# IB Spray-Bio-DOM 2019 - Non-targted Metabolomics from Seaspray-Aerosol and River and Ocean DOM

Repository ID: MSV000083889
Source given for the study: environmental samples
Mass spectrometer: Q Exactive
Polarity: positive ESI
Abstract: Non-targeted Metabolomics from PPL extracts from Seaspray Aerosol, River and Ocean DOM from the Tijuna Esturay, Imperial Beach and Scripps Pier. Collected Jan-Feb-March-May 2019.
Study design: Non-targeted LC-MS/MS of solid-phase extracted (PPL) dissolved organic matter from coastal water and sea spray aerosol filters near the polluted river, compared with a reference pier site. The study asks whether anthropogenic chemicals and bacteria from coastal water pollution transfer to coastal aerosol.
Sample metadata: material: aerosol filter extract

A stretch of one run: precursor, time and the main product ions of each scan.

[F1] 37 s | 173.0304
97.008|21
99.003|101
109.101|23
122.019|545
132.004|141
149.941|30
149.962|48
150.014|999
167.972|26
173.030|25

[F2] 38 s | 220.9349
80.948|45
81.070|35
82.945|51
90.977|999
119.086|35
133.101|38
174.985|38
203.071|35
203.107|36
203.143|36

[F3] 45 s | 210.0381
84.960|999
102.970|202
120.981|98
145.967|63
163.977|140
169.011|223
181.988|46
187.022|992
205.033|137
210.038|39

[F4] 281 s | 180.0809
97.991|667
113.964|7
116.002|642
120.081|13
134.013|77
138.091|11
139.018|44
162.091|18
180.081|999

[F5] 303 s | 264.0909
96.081|46
109.101|44
144.081|46
171.033|78
189.043|821
207.054|411
223.064|72
223.095|59
241.075|999
259.086|681

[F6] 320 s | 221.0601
90.977|49
157.017|120
161.060|40
161.097|38
175.028|999
175.076|29
175.112|29
193.038|408
198.044|90
203.106|35

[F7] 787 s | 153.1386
79.997|63
89.002|696
98.007|248
100.014|90
101.011|195
112.018|527
117.959|201
135.970|125
140.975|79
153.139|999

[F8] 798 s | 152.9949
88.004|92
88.952|229
89.002|579
98.007|250
100.014|167
111.968|999
112.018|227
117.960|128
129.979|505
152.995|90
